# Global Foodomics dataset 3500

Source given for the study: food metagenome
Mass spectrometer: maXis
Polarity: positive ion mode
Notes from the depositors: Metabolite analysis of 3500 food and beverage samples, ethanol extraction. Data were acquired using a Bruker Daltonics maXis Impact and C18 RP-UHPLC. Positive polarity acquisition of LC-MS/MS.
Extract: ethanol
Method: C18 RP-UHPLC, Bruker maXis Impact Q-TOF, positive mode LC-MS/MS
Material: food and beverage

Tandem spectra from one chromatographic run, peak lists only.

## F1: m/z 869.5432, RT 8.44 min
230.993 2
339.288 6
340.294 3
379.283 13
605.297 13
606.299 5
641.508 3
643.528 100
644.532 47
645.533 9
865.513 4
866.510 7
867.523 5
869.543 39

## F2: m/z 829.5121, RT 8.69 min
109.099 3
121.099 3
159.116 3
184.073 3
239.234 3
261.221 5
313.272 2
333.204 2
335.253 3
519.294 7
551.286 4
573.489 76
574.487 20
829.509 100

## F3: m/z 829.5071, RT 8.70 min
95.084 4
121.098 4
161.133 4
184.073 11
239.241 4
261.216 4
313.273 5
335.255 6
519.288 6
551.291 5
573.489 100
574.492 30
575.487 4
829.509 93

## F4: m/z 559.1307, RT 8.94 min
223.060 13
225.055 8
228.038 3
287.003 6
299.063 6
300.062 10
301.058 16
355.070 3
356.067 6
357.064 10
358.069 8
374.094 3
559.128 100

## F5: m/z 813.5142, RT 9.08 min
184.071 3
259.204 1
317.212 1
333.241 1
497.308 1
519.292 7
520.298 2
521.295 1
535.287 5
536.292 2
537.298 1
813.513 100

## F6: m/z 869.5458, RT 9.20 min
184.071 12
262.247 8
280.263 21
379.282 24
605.300 21
643.526 100
644.530 46
645.536 8
674.646 11
692.656 52
693.658 16
710.668 31
711.669 14
869.539 34

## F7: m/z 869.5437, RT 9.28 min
184.071 16
280.263 18
298.271 11
379.279 17
605.297 15
643.528 100
644.532 49
645.533 11
674.644 13
692.656 60
693.661 13
710.667 25
711.675 14
869.540 38

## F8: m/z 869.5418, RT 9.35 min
184.072 17
262.249 13
280.261 21
298.273 15
379.280 14
605.299 15
643.528 100
644.532 50
674.642 12
692.656 61
693.659 22
710.669 38
711.676 13
869.541 34

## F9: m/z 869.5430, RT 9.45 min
184.072 12
262.254 9
280.263 15
283.017 19
379.284 10
605.295 19
643.529 100
644.530 43
645.532 14
674.650 11
692.658 44
693.660 17
710.664 22
869.545 31

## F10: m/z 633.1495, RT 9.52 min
223.061 10
224.061 7
225.054 8
285.005 8
286.007 5
287.004 5
299.064 10
300.060 11
301.062 8
355.071 16
356.068 12
357.068 22
373.097 7
633.151 100

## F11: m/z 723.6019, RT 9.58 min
723.602 100

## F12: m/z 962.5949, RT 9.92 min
575.508 10
576.510 4
681.340 7
682.343 6
683.355 9
799.543 5
962.593 100

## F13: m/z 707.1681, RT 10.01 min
223.062 10
225.044 6
285.010 4
299.061 8
300.061 5
301.056 7
355.069 11
356.067 8
357.068 14
359.029 7
360.027 5
361.025 9
373.098 6
707.169 100

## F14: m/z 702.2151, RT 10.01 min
223.062 42
225.041 16
281.048 11
285.009 34
299.059 50
300.060 12
355.068 100
356.068 36
357.066 16
359.026 35
360.027 13
371.102 26
429.088 29
430.087 12

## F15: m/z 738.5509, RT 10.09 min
95.083 4
121.100 3
123.115 4
135.115 4
149.130 4
247.243 3
263.234 8
265.250 8
306.280 4
308.292 6
339.289 3
601.518 98
602.522 28
738.549 100

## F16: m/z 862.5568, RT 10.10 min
95.086 2
263.233 6
264.269 3
265.250 4
283.019 14
284.021 4
285.021 4
339.288 4
576.512 3
601.520 100
602.523 42
603.528 9
797.519 6
859.530 4

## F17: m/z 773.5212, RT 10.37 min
184.071 36
263.240 4
495.289 9
496.293 3
519.294 15
520.294 6
599.500 23
600.508 10
773.519 100

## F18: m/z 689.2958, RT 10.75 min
127.111 3
155.136 2
195.088 2
327.251 9
328.253 2
349.231 5
350.240 2
355.280 15
356.285 4
377.265 12
378.268 3
521.381 100
522.384 30
523.392 5

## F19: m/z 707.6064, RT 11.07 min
705.588 4
707.607 100

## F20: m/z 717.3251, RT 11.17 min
148.994 14
195.085 9
263.232 4
355.284 11
356.283 4
377.265 8
383.320 8
549.413 100
550.416 25
551.422 8
573.493 9
574.489 4
595.469 9
601.516 8

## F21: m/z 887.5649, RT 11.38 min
531.240 8
549.250 9
559.232 8
591.261 100
592.264 40
593.268 12
608.263 16
609.273 48
610.270 21
611.277 4
721.471 5
869.561 15
870.558 9
887.569 33

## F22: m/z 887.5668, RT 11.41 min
531.238 8
549.248 7
559.232 9
591.261 100
592.263 37
593.267 5
608.262 15
609.271 47
610.274 18
611.278 5
869.559 11
870.565 8
871.569 4
887.570 36

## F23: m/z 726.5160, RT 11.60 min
95.084 8
109.099 6
148.994 7
149.131 4
183.041 9
263.235 9
335.256 4
337.272 15
599.504 100
600.507 38
601.510 10
685.437 10
686.440 5
723.491 8

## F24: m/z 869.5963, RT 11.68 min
423.271 16
424.278 3
425.282 1
441.283 16
442.286 5
443.285 1
451.303 18
452.305 5
453.306 1
469.312 18
470.322 4
471.320 1
743.469 1
869.598 100

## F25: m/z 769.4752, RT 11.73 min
173.987 23
215.998 22
323.190 2
325.210 8
326.210 3
467.251 5
468.258 2
469.267 2
489.235 11
490.240 3
577.442 5
578.451 3
767.458 2
769.477 100

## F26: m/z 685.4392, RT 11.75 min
683.515 1
685.436 100

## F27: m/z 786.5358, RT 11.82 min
123.091 10
124.086 100
125.081 45
126.081 4
127.086 4
184.070 5
339.160 5
495.271 4
551.329 4
599.501 19
600.507 10
607.392 5
608.390 5
663.448 5

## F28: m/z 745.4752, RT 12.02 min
148.995 100
167.007 8
299.195 6
467.251 9
469.269 9
599.504 13
601.519 32
602.520 10
621.484 30
622.490 11
623.502 44
624.502 11
743.460 8
745.478 93

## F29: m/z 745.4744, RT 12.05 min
148.995 100
167.005 6
467.253 9
469.266 11
491.252 7
599.504 14
601.519 51
602.525 11
621.485 19
622.488 9
623.502 55
624.506 15
743.464 6
745.476 90

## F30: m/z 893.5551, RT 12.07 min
148.997 5
539.242 100
540.246 32
541.242 7
583.235 5
597.486 4
614.250 3
615.257 26
616.259 12
723.493 13
724.495 8
745.490 3
746.475 3
893.555 31

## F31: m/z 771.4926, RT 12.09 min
170.976 4
325.209 7
326.208 2
327.226 6
433.212 1
467.251 7
468.260 2
469.268 4
470.267 1
489.232 6
491.251 8
492.247 1
769.474 12
771.492 100

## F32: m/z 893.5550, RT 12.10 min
148.996 3
539.241 100
540.242 35
541.242 8
542.228 4
583.229 4
597.483 4
614.246 5
615.253 25
616.266 8
723.489 6
724.501 3
745.481 3
893.553 34

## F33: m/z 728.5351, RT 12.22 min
148.996 26
183.041 9
263.235 9
265.250 7
337.272 7
339.292 10
577.509 8
599.495 16
601.519 100
602.523 44
603.524 8
685.437 32
686.439 12
725.501 26

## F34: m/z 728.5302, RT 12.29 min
148.995 18
183.038 8
263.234 7
265.250 7
337.273 10
339.286 8
577.508 9
599.496 19
601.518 100
602.523 42
603.527 7
685.439 24
686.441 10
725.500 19

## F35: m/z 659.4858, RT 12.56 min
90.979 6
591.495 100
592.501 47
593.503 11
657.510 24
657.601 7

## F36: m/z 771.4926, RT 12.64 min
170.976 2
325.210 7
327.227 4
328.230 1
467.252 3
468.254 1
469.268 7
470.276 2
489.230 4
490.237 2
491.249 5
601.526 2
769.473 4
771.491 100

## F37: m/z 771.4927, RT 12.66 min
123.040 1
170.979 7
325.213 8
326.214 3
327.225 6
467.254 5
469.269 6
470.270 1
489.235 5
490.243 2
491.248 6
492.256 3
769.477 3
771.491 100

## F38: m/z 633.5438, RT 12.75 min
283.262 4
349.271 15
633.544 100

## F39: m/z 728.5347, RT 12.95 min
95.084 8
148.997 14
183.039 15
263.237 15
265.251 11
339.291 6
577.510 7
599.493 12
601.520 100
602.525 42
603.531 11
685.437 45
686.441 21
725.503 16

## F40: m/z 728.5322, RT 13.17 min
95.086 4
121.099 4
135.115 3
148.994 3
183.038 6
263.237 6
265.250 8
337.271 8
339.286 11
599.501 5
601.520 100
602.523 44
603.524 9
725.496 6
